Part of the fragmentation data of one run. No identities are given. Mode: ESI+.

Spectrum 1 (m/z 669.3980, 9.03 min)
98.988/31
207.064/32
229.111/34
240.076/20
289.152/28
309.172/20
347.004/21
353.236/36
367.162/26
368.155/25
395.125/22
403.243/19
461.419/22
472.063/22
565.195/20
571.216/20
628.302/100
628.324/57

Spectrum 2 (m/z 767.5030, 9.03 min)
184.073/67
237.117/33
271.204/39
284.337/35
329.148/55
367.149/100
380.258/39
383.127/44
401.251/72
453.205/32
503.280/37
598.298/44
663.351/46
696.926/35
699.848/36
728.201/36
749.377/62
750.373/36

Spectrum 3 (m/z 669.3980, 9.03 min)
120.091/21
206.047/17
231.142/28
304.117/18
357.140/18
386.696/21
413.149/16
427.235/26
445.172/21
484.755/20
564.319/34
608.462/23
628.295/58
628.325/28
629.293/27
629.320/32
654.765/32
669.391/100

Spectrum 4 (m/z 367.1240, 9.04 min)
62.980/17
101.109/12
116.993/19
119.089/13
124.987/12
158.107/16
198.968/100
199.978/14
221.146/14
226.865/17
239.165/28
285.076/14
286.084/13
299.000/22
307.182/18
327.155/57
327.170/44
327.237/18

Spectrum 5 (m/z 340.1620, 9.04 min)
84.086/5
86.097/4
103.055/24
112.076/100
131.051/99
132.054/9
138.094/21
161.060/23
161.074/5
164.107/17
178.125/4
179.130/23
179.138/7
180.140/8
296.299/5

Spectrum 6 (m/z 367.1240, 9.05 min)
100.110/12
109.075/15
121.062/10
122.109/13
137.138/28
193.203/8
198.196/14
198.965/100
198.978/20
212.126/9
227.105/11
241.203/10
257.226/20
283.263/15
298.128/13
314.135/8
322.223/21
327.245/15

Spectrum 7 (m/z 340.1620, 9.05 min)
84.080/5
103.053/14
103.059/6
112.076/93
131.049/100
132.052/6
138.092/15
161.061/24
164.107/18
179.131/34

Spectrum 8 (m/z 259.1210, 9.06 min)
84.052/33
96.003/39
97.098/32
105.076/55
131.061/34
134.073/35
136.931/100
143.088/51
167.064/32
167.085/43
167.098/37
214.166/48
232.138/47
242.133/58
244.113/65
245.110/57
245.124/68
259.120/46

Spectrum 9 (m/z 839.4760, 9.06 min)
141.167/36
265.172/38
296.290/38
309.278/36
401.125/54
501.332/78
518.332/39
526.362/39
594.207/35
615.115/38
634.369/100
636.753/45
665.008/47
701.482/47
736.607/39
765.111/38
822.336/54
823.440/87

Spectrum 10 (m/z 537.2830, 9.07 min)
134.120/66
151.117/76
179.090/49
181.091/66
224.242/60
243.287/60
273.130/60
289.192/53
293.171/100
346.176/84
349.215/68
367.148/54
376.764/54
389.311/44
497.200/60
520.200/49
520.291/69
520.314/57

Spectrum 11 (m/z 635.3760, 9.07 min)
123.076/76
196.131/42
203.116/44
211.144/37
253.144/48
282.014/40
302.190/56
365.233/39
368.161/44
391.215/39
400.202/45
432.176/39
445.317/39
487.189/100
573.349/74
575.433/40
591.374/48
605.368/52

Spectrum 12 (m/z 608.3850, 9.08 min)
135.123/37
141.098/89
159.116/35
195.149/27
229.057/36
261.120/30
269.175/25
323.156/34
367.158/37
421.181/25
519.291/30
521.195/27
530.316/28
531.279/56
545.308/31
568.185/33
591.381/100
598.897/31

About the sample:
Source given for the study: cover crops
Preparation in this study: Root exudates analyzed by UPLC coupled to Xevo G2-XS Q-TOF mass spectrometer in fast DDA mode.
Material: root exudate
Title: CoverCrop RootExudates LCMS/MS DDA
